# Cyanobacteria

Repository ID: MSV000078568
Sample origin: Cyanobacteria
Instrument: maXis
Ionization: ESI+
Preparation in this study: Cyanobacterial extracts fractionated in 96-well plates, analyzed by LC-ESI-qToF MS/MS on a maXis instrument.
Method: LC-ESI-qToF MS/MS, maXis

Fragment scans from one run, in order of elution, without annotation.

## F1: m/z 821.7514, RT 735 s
low abundance (<10%)	146.1180,280.9985,313.2821,498.3122,581.3978,583.3906,729.5908,755.5516,756.5502,775.5140
less abundant (10-50%)	226.9492,497.3083,754.5507
abundant (>50%)	753.5491

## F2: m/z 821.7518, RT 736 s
low abundance (<10%)	187.1188,239.2347,281.0626,402.1332,430.9102,469.2801,537.2965,753.3282,818.4995
less abundant (10-50%)	497.3086,754.5543,755.5603,775.5240
abundant (>50%)	753.5494

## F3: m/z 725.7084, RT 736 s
less abundant (10-50%)	158.9649,415.3109,430.9299,455.9742,460.4250,488.4401,540.3668,677.2104,687.4345,689.6422,723.6039,723.6713
abundant (>50%)	685.4392,686.4357

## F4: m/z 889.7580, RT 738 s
low abundance (<10%)	132.9915,182.0820,233.1338,294.9398,430.9128,498.3046,755.5587,887.6469
less abundant (10-50%)	226.9516,497.3143,753.6251,887.5436
abundant (>50%)	753.5443,754.5479

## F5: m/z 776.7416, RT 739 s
less abundant (10-50%)	207.1003,255.2436,270.3080,287.1379,314.2856,364.9363,422.2673,511.2755,625.9293,689.6019
abundant (>50%)	226.9512,497.3040,522.5942,774.8872

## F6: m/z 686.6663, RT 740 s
less abundant (10-50%)	113.0548,331.3334,495.5797,497.5573,640.4144,645.4748,683.6590,683.9244,684.4398
abundant (>50%)	494.5555,523.5868,650.5192,651.5098,683.4339

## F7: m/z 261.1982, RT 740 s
abundant (>50%)	156.8847,160.8698,164.0653,178.9832,191.0689,227.9492,259.0261,259.1479,259.2810

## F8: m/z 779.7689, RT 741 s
less abundant (10-50%)	158.9702,247.2368,430.9130,523.3286,525.4193
abundant (>50%)	226.9501,239.2309,452.2668,497.3103,522.5992,662.3933,775.8821,776.5296,777.5539

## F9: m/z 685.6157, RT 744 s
less abundant (10-50%)	498.8980,665.4556
abundant (>50%)	226.9534,430.9192,683.4327,685.6090

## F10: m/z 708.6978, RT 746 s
low abundance (<10%)	226.9510,430.9177,440.2037,553.3347,608.3875
less abundant (10-50%)	439.2030,496.2675,551.3275,552.3325,607.3922,664.4545,665.4713
abundant (>50%)	495.2648,663.4540

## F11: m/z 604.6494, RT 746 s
less abundant (10-50%)	194.0899,224.2307,226.9465,227.9615,282.3107,326.2935,336.9240,348.2520,362.0579,403.1341,564.1644
abundant (>50%)	362.2685,363.2692,602.5082

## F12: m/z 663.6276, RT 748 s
less abundant (10-50%)	158.9622,226.9498,362.9245,363.1665,383.1369,430.9146,440.2081,498.9091,551.3252,608.3872
abundant (>50%)	439.2017,495.2629,496.2661,607.3937

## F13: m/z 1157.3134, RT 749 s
low abundance (<10%)	158.9594,362.9254,494.8629,496.5672,497.5721,498.9027,685.4407
less abundant (10-50%)	226.9511,495.5677
abundant (>50%)	494.5654

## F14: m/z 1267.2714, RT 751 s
low abundance (<10%)	430.9134,472.3590,556.8140,606.4951,606.6553,609.4568,686.4371,704.7792,874.5546,907.9005
less abundant (10-50%)	362.9242,685.4258
abundant (>50%)	604.4875,605.4902
